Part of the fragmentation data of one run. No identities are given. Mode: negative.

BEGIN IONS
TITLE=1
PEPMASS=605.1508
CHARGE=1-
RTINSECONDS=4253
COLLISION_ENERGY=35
269.0958 100
311.1539 3
443.2499 4
473.3526 25
545.2064 37
563.2724 67
END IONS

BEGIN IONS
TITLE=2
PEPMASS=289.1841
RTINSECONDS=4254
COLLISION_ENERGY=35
271.2033 100
273.1508 5
END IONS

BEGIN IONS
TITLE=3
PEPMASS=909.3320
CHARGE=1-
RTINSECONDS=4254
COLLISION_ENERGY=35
713.3820 78
714.3973 100
727.7114 3
767.4313 7
768.4866 7
862.3934 9
891.3395 3
892.3527 3
END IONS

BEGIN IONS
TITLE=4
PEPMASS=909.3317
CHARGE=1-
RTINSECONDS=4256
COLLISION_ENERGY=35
713.3786 100
767.4772 4
861.4836 3
END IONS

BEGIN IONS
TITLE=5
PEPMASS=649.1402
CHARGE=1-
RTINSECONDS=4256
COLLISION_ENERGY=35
275.2140 11
276.1190 4
390.3076 4
398.0798 5
471.1259 8
500.5352 4
506.4905 6
573.5398 4
604.0252 9
604.6431 10
606.1791 100
608.0590 4
617.8286 11
631.2853 17
END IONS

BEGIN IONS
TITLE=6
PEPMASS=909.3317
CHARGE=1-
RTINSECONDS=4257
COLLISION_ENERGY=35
713.3347 78
714.3835 100
728.5206 6
767.3579 5
768.4636 9
779.9760 4
861.4866 4
862.6832 4
891.1785 8
892.1852 6
END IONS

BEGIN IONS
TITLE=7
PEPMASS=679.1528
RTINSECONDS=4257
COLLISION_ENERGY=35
595.0314 3
633.0629 5
635.2839 100
647.4559 4
END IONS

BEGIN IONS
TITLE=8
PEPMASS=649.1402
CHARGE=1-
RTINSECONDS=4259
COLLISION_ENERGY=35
275.2445 12
413.2775 11
434.3831 5
465.6593 5
481.3187 5
569.1075 11
603.1690 6
604.5834 19
606.2556 100
610.2663 10
617.3310 11
631.0463 12
631.7542 8
632.5419 6
END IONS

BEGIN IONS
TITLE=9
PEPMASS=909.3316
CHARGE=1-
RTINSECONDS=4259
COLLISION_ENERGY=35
713.3442 92
714.4125 100
767.3388 5
768.3531 8
862.2247 10
891.6772 6
END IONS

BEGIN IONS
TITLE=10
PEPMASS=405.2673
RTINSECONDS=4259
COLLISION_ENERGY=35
341.3436 25
359.2403 100
387.3039 11
END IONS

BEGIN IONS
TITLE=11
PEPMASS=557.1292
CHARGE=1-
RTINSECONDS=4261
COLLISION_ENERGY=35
349.0392 4
511.9424 4
513.1998 100
527.4777 4
538.6147 4
539.3799 4
END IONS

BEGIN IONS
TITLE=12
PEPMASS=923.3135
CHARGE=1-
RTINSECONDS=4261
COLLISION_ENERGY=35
371.3086 6
425.3955 4
519.4764 9
567.3434 9
697.2726 5
726.8013 15
727.4898 48
729.3329 12
747.2220 44
781.1741 30
875.3343 38
879.4124 4
887.3879 4
905.2505 100
END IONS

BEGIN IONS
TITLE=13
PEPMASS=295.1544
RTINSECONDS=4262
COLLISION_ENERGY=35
193.1395 100
238.0267 7
251.1571 71
277.2044 20
279.1695 9
END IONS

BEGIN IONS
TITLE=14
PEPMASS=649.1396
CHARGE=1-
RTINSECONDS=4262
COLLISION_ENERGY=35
337.3144 9
341.0629 8
415.4048 10
554.2224 10
578.3865 11
580.3751 11
604.3064 55
606.3243 100
613.3638 12
616.9146 8
618.0870 14
631.3966 11
632.2877 16
632.9632 10
END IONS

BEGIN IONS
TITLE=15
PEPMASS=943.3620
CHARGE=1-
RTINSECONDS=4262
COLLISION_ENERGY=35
563.3010 62
570.3240 14
576.2410 24
778.4880 14
827.2570 22
831.5261 83
838.8442 17
842.6738 72
857.7003 26
872.3693 70
883.9251 31
899.0145 100
899.6533 73
924.5588 24
END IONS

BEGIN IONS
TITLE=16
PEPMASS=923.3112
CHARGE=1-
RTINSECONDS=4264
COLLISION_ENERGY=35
519.4081 9
533.1423 4
549.5015 5
551.1841 5
567.4411 18
697.4510 7
711.4453 7
727.3317 48
729.2941 12
747.3033 33
781.4094 22
875.3647 33
887.3157 8
905.3777 100
END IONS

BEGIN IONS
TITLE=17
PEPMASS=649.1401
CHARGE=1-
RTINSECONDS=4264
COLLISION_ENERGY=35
603.1085 7
605.1885 100
616.4995 5
630.8677 6
631.7529 4
END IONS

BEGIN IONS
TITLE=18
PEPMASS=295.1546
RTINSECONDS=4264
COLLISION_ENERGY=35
193.0401 100
238.0247 7
251.2173 58
277.1773 15
279.2887 4
END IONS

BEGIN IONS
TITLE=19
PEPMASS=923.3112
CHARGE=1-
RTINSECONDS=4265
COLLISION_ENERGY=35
567.3331 12
568.3668 12
726.6941 15
727.3027 28
728.2636 58
729.1708 22
730.2842 12
747.2654 38
748.2693 45
782.3419 28
875.2642 46
876.2318 48
905.3317 74
906.2592 100
END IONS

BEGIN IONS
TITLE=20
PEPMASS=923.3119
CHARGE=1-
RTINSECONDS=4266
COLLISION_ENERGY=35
501.3112 4
567.3007 13
697.3369 3
699.3837 7
711.3924 6
727.3604 42
729.2853 17
737.5670 5
747.3644 43
781.3121 23
875.4045 50
887.3124 9
905.2488 100
END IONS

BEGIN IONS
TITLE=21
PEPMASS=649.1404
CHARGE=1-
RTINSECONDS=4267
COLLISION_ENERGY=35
471.5335 4
495.3038 4
588.0035 4
602.0939 3
602.8769 5
605.3215 100
617.2345 5
621.8853 4
631.0734 13
END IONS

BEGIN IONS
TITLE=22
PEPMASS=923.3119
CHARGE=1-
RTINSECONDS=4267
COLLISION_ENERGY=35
519.3630 8
549.2291 7
567.2809 9
727.1993 26
728.2921 31
730.3425 14
747.3445 34
748.2547 40
782.3800 16
875.4056 19
876.3339 54
888.5337 9
905.3044 46
906.3524 100
END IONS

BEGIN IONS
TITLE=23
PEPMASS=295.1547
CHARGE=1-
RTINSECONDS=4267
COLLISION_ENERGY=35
149.0587 3
193.1532 100
238.0886 8
251.2064 81
277.2438 19
END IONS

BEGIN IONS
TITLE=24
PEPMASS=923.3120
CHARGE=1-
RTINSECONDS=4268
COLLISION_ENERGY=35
567.1888 11
727.2747 39
728.2682 37
729.2914 16
730.4780 12
747.2381 31
748.4088 39
781.3411 20
782.1578 21
875.3201 20
876.2789 50
888.4728 10
905.3165 39
906.3878 100
END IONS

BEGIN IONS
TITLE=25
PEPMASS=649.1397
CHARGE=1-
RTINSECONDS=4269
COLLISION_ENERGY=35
553.4624 4
602.9842 4
605.3456 100
630.1859 3
631.3240 14
END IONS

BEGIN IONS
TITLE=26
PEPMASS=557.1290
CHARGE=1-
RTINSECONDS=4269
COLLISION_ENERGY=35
469.0082 4
513.2651 100
521.3144 3
END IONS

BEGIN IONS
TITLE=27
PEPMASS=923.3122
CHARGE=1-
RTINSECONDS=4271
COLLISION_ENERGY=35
567.2687 8
568.2872 14
727.2990 26
728.4343 38
729.2565 41
730.1745 13
748.4967 26
749.2977 35
782.2477 22
783.3503 15
876.6654 19
877.3147 41
906.2905 71
907.3688 100
END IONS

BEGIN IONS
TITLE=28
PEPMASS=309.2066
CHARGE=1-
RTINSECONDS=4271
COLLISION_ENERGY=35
183.0399 24
195.1454 3
209.1539 9
221.2347 5
229.2018 5
239.2530 47
273.2470 8
291.2365 100
END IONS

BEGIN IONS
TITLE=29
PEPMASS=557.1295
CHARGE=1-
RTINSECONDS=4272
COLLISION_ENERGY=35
470.9769 5
513.1378 100
538.4175 3
539.6523 4
END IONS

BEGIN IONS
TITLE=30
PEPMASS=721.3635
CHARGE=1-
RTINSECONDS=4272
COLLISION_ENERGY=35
322.9865 9
397.1818 17
451.0281 8
471.5203 13
483.4401 9
484.4378 12
493.3811 7
633.4487 10
648.7538 11
661.3260 7
675.0605 100
675.6668 26
690.1304 10
703.4051 22
END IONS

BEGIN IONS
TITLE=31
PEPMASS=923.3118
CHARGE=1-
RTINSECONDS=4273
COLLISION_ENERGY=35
699.2852 13
712.3994 19
727.4471 14
728.2947 22
729.3353 66
731.3359 14
748.1919 30
749.3935 26
783.5845 18
876.6281 41
877.4243 54
889.3569 17
906.3452 29
907.3832 100
END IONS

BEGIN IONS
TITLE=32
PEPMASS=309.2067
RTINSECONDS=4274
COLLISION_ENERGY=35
183.0878 23
195.1600 5
209.1479 9
221.2555 6
229.2490 4
239.2769 52
251.2193 3
265.2206 3
273.2780 10
291.2321 100
END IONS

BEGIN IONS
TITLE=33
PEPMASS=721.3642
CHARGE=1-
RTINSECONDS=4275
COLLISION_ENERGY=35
235.0905 5
397.2836 16
471.5016 9
479.5106 11
484.4029 16
535.2715 7
585.4933 5
617.4288 5
674.6950 33
675.3509 100
677.2538 6
702.7892 20
703.5499 7
711.7735 7
END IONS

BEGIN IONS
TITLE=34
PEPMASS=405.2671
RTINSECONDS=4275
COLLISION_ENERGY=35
341.3349 22
359.2233 100
369.3477 5
387.3039 13
END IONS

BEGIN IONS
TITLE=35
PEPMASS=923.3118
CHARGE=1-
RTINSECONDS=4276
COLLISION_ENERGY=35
727.3679 42
728.4175 85
729.3726 51
730.4245 13
731.4078 12
747.5547 24
748.2885 52
749.3815 22
782.5068 34
783.4803 26
876.3361 58
877.3504 41
906.3736 68
907.3743 100
END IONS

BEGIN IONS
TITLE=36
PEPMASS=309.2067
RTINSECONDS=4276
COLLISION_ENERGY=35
183.0792 25
195.2178 6
209.1492 6
221.1530 6
229.2824 6
239.2573 51
251.1304 4
273.2918 11
291.2655 100
END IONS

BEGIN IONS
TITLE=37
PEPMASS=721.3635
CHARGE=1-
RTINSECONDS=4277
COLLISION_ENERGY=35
397.1350 10
471.5306 7
484.0403 4
513.4395 7
518.0999 4
526.0294 4
560.5350 5
563.6232 3
675.3215 100
677.4153 9
679.1423 7
686.7741 3
703.0138 10
703.7236 5
END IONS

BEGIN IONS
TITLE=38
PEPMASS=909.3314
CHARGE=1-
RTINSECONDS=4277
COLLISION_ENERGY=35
549.1735 4
699.4556 4
712.1315 5
713.4404 57
715.4226 5
727.3050 16
733.4127 20
767.2948 17
861.4769 100
873.4188 7
891.4311 88
END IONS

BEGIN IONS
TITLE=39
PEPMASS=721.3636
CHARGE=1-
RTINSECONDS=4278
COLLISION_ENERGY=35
398.2147 6
415.2573 7
462.2537 14
483.3939 9
626.3248 8
638.8098 7
662.6057 6
675.2634 83
676.3322 100
678.0624 8
679.0123 8
680.5673 31
699.5991 7
703.9680 8
END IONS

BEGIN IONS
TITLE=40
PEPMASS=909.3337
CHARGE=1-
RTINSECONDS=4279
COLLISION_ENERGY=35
699.4152 8
712.2860 11
713.3341 49
715.4401 5
727.4459 9
733.3523 12
767.3824 30
785.2062 3
821.8469 4
861.4549 76
872.3978 4
873.4321 9
891.3965 100
END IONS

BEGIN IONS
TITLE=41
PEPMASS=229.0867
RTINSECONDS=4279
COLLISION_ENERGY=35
173.9956 100
185.0206 3
211.1185 4
END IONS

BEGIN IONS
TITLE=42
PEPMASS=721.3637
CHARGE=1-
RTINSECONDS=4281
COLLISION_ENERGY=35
392.0401 4
397.1678 14
398.2910 5
416.4778 5
599.5925 5
634.0626 4
675.2807 81
676.3058 100
699.5826 4
703.4249 7
704.4807 4
712.5786 5
END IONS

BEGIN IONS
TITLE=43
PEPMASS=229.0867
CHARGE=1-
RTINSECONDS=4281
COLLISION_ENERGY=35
173.9548 100
185.1403 4
END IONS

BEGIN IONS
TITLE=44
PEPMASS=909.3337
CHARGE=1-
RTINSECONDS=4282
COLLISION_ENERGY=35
561.3258 4
699.4435 4
711.5872 9
712.4732 15
713.4194 45
715.3255 5
727.3221 16
733.3421 19
767.3140 29
861.3861 86
873.3112 15
891.3484 100
END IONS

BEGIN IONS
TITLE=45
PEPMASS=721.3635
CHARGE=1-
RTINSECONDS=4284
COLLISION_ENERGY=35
397.2236 9
675.3066 100
676.3173 51
678.3172 3
703.4897 4
704.4372 4
END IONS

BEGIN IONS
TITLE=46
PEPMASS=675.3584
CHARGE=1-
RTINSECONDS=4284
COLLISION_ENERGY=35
235.1495 5
277.2855 3
287.1244 5
305.1772 4
397.2548 100
415.3188 26
657.2934 5
END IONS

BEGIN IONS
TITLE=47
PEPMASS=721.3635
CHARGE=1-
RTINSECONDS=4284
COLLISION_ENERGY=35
392.1482 3
393.4448 3
397.1596 5
399.4432 4
639.6161 3
676.1988 100
677.3146 52
END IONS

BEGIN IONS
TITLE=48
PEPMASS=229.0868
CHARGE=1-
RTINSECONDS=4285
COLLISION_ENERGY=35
174.0417 100
185.0612 4
END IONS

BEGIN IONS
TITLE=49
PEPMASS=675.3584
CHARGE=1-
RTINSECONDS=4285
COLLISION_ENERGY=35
235.0076 6
236.0918 3
287.1672 7
288.2061 4
305.3781 4
323.8922 3
397.1846 100
398.2173 77
415.2566 31
416.2057 22
600.4163 3
632.2308 5
END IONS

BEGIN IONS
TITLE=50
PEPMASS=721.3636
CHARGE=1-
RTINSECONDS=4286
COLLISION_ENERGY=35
397.2263 5
398.1822 3
399.3212 4
413.5095 3
494.9345 3
525.3522 4
604.4694 3
663.3342 4
675.1252 4
676.2484 100
677.3416 98
679.2090 3
679.8221 3
705.5733 12
END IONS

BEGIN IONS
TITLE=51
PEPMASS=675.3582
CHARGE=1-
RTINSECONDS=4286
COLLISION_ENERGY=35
235.1296 6
277.3424 4
287.1951 4
305.0342 7
397.1824 100
415.3317 33
END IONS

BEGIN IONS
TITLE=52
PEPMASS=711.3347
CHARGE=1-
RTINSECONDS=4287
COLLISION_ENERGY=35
235.1070 3
277.3213 4
287.1227 10
305.2008 4
397.2372 100
415.2834 29
665.2717 6
675.3027 27
END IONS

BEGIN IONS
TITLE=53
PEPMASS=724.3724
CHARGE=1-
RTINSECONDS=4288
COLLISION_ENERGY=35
398.1295 12
461.5200 5
464.2757 5
467.2351 4
593.1605 5
593.7692 7
663.0294 6
675.1993 12
677.3013 29
678.3512 100
680.3613 12
687.9795 6
705.6003 6
706.4283 6
END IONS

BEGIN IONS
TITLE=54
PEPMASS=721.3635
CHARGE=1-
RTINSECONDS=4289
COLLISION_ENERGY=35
398.3052 4
405.4625 4
645.6423 4
660.6857 4
675.0493 6
676.2251 18
677.3859 100
700.5412 6
705.2509 4
END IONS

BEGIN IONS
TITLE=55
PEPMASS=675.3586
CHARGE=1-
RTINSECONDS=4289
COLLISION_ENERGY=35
235.1712 4
287.2781 5
305.1606 9
397.1878 100
398.3138 69
415.2939 37
416.3528 24
END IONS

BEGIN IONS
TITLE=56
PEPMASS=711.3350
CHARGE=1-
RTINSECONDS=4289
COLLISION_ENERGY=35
235.1290 3
253.1956 4
287.1317 4
305.1720 7
397.1693 100
415.2324 43
675.1998 28
END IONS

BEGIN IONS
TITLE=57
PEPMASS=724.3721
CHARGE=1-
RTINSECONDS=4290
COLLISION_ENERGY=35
398.1688 5
399.4247 7
446.0541 4
464.3781 3
675.4377 9
676.2120 17
677.2077 71
678.3940 100
679.3912 3
705.9311 5
706.7731 4
END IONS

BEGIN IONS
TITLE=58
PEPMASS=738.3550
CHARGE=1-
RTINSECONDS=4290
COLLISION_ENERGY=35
311.2384 27
401.2917 41
402.3152 37
406.1046 74
534.7755 36
547.1359 33
559.2693 42
587.1678 56
649.9618 34
681.0670 100
692.3860 36
694.1811 31
696.0895 42
702.2058 80
END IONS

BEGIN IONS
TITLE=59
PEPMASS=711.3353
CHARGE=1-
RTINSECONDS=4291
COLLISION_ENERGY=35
235.1558 4
277.2663 3
397.2798 100
415.1957 27
675.1421 26
END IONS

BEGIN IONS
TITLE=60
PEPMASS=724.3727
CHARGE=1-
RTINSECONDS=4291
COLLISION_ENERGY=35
397.3517 5
399.2043 10
400.2886 6
415.4009 5
446.1669 9
676.4963 11
677.3576 74
678.3961 100
696.1660 4
END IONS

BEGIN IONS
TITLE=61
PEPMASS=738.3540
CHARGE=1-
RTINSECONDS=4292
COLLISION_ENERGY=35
279.3098 33
401.2365 24
402.0178 44
455.3242 38
498.4250 26
565.3353 44
592.4470 72
648.7004 98
650.6644 24
691.8394 45
696.4242 60
702.2194 27
719.5929 36
722.6364 100
END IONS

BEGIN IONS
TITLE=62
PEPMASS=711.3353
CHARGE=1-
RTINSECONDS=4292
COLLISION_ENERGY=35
305.1229 5
378.9936 6
397.1763 100
398.1547 45
399.2567 10
415.2620 48
416.2968 18
504.9891 5
537.6110 7
593.1558 6
675.1588 20
676.3015 26
677.2308 8
698.5405 8
END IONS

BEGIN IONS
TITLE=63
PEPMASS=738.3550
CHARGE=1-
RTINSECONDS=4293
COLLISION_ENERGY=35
235.0732 19
309.3400 17
330.1085 47
338.0403 18
403.2291 19
408.4111 21
529.2412 37
592.3060 16
631.3539 27
664.3756 24
691.4986 42
700.5649 25
702.4843 100
720.2391 23
END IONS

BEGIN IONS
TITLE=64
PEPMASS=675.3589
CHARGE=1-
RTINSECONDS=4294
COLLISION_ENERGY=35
235.1862 6
236.2321 10
288.1125 5
289.2549 8
305.9572 12
397.2593 46
398.2048 43
399.2409 100
415.2062 17
416.4160 18
417.1689 20
581.6047 6
659.3600 8
END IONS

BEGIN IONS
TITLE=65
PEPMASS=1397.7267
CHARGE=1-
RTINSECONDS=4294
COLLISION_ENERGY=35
460.2220 68
1119.3435 90
1234.7280 59
1339.6309 100
END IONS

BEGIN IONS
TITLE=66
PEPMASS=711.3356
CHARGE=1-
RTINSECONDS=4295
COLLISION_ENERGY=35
379.8997 4
397.2714 100
398.1691 16
399.1321 6
415.1992 13
416.2205 3
453.2491 9
459.3048 8
505.4158 8
519.3552 3
537.4156 4
675.2282 15
676.2142 13
677.6540 3
END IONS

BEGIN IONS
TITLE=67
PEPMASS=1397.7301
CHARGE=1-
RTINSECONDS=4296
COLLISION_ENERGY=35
973.4962 100
END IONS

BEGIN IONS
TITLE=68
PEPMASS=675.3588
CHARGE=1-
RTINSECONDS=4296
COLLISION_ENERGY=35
277.2836 14
289.2508 9
397.2158 55
398.2231 100
399.2081 71
415.4498 6
416.2897 26
417.3143 33
573.5735 10
592.9639 7
630.8918 6
633.1555 12
659.5684 9
660.6765 8
END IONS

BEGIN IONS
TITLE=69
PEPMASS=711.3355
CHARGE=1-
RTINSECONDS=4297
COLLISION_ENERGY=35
235.0660 3
305.2316 7
397.1620 100
398.2748 20
415.2751 40
416.2594 5
675.3036 26
676.3267 12
END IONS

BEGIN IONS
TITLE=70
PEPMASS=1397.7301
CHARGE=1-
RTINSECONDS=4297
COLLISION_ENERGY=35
820.3806 100
END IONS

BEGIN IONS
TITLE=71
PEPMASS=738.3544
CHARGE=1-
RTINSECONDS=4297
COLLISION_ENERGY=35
402.3485 32
491.2389 31
539.0876 23
561.4793 23
595.7397 21
598.8268 49
619.1191 21
623.5865 17
631.3214 44
676.3666 22
681.5417 24
695.3287 100
703.3375 20
721.4282 64
END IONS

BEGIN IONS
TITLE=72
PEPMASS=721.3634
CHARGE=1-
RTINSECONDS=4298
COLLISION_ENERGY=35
397.1870 16
675.2189 100
END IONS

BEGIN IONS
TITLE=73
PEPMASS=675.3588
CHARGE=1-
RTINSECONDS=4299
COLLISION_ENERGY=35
235.1114 7
236.0493 7
246.9857 6
277.2444 6
295.9448 11
307.2257 7
323.2546 13
397.2348 51
398.1220 100
399.2359 94
415.0921 20
416.2023 15
417.2080 51
631.1342 7
END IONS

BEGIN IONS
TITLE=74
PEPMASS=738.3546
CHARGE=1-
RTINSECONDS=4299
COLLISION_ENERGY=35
208.7657 45
279.3128 28
361.9775 39
403.1484 25
473.6950 44
501.3728 60
545.1553 81
563.4630 47
648.1221 41
655.1258 30
693.5754 100
695.5790 31
703.5543 31
721.5545 60
END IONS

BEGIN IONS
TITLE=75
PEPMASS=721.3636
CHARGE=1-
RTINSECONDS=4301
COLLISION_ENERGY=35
397.2404 14
415.2075 3
675.2321 100
END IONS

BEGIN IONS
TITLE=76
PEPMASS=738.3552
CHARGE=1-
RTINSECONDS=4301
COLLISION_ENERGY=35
283.0627 28
401.4450 100
402.2186 57
461.1840 59
475.2573 37
545.3726 47
631.0734 80
633.9800 70
671.1572 41
675.1586 26
693.6384 18
695.3894 29
721.4791 52
729.6915 16
END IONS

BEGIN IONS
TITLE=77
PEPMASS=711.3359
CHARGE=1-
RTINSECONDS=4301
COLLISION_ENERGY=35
234.9487 16
253.2088 4
305.0830 4
397.2274 100
398.2753 24
415.2964 29
416.1807 9
435.1393 6
537.1702 5
607.3187 7
675.2239 22
676.3485 7
677.2817 5
698.6828 5
END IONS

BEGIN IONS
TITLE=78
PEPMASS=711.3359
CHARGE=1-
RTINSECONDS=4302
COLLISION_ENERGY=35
235.0092 13
397.1674 100
398.2630 50
415.2012 39
416.2723 16
459.5027 5
475.4620 5
521.5426 4
675.1375 14
676.3007 25
END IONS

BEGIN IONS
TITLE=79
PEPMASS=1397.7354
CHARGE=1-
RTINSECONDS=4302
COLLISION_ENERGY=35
1368.3267 100
END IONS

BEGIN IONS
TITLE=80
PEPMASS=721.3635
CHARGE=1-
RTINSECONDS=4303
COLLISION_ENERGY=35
397.2219 13
675.2278 100
END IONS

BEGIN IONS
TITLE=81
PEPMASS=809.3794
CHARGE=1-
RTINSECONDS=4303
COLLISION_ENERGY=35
407.2880 60
450.3444 42
461.2893 35
478.1178 25
527.4905 30
545.2822 19
594.5378 25
651.6418 23
687.5115 19
717.3991 53
731.2379 28
763.0932 100
790.3581 23
791.6748 30
END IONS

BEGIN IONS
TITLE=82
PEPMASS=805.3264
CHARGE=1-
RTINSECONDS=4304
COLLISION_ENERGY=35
353.0602 5
498.4051 21
655.3793 7
661.4822 5
675.3789 54
712.6390 8
721.2831 19
729.2447 9
740.4302 6
758.4835 86
759.1983 100
763.6718 5
779.7239 8
787.3636 12
END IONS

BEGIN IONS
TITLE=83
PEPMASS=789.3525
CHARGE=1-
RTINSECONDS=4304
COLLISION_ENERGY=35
456.7827 24
458.2391 55
657.5165 21
667.6389 25
677.4103 34
681.1945 42
699.7130 50
742.7945 100
743.5534 20
745.6777 25
751.8785 36
752.8054 60
753.5722 22
771.6485 61
END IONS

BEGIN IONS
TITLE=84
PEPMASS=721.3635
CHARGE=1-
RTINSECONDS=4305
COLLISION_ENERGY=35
397.2740 7
675.2089 100
END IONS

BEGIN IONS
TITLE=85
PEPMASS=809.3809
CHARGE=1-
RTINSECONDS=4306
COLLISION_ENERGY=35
269.2999 30
465.2897 37
539.0206 31
655.4134 58
670.2304 45
687.4523 36
714.2881 36
733.5907 32
735.0646 61
737.1497 38
762.9741 38
765.1567 48
786.9055 89
791.1837 100
END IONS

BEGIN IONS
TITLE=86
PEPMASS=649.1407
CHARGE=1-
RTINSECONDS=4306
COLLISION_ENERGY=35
251.0570 6
397.1874 8
473.3864 5
483.7108 6
602.6570 13
603.3536 8
604.1446 8
605.3345 100
607.2448 5
610.4687 5
612.4415 6
630.4213 14
631.2495 34
634.1271 6
END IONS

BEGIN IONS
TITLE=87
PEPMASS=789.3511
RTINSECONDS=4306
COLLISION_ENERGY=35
343.1145 12
451.4355 18
457.3273 26
458.2125 18
465.2155 10
489.0537 11
603.5005 14
681.2032 12
697.2346 15
700.7407 15
717.5639 13
743.1661 100
745.2668 11
750.7433 20
END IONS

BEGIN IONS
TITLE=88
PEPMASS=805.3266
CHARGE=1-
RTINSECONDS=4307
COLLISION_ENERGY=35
397.3624 7
647.1068 5
675.2101 23
699.5480 3
712.9526 4
721.1414 13
742.6403 4
758.6947 100
759.4587 18
761.0555 5
776.2197 4
779.4118 4
796.9055 7
END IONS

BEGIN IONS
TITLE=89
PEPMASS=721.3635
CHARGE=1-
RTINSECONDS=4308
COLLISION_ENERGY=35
397.1889 8
675.2228 100
END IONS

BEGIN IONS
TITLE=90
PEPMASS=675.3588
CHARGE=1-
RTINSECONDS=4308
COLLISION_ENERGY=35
235.0134 5
277.3463 5
305.2063 5
397.2390 100
415.2002 29
END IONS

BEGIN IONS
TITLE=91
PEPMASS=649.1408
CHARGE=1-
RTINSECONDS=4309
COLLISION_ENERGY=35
208.1720 3
313.0023 6
391.3032 3
397.2107 4
487.4506 6
537.7296 5
554.0342 8
564.1638 5
602.6619 4
605.3646 100
616.8276 9
621.0297 4
630.6857 4
631.3831 5
END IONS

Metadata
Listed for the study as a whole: Petroselinum crispum, blank sample
MS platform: LTQ-FT (Thermo Fisher Scientific)
Run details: cultivar: Paramount; tissue: shoot; treatment: cultivation shelf grown, 15N labeled; organism: Petroselinum crispum
Study: LC-MS analysis of parsley
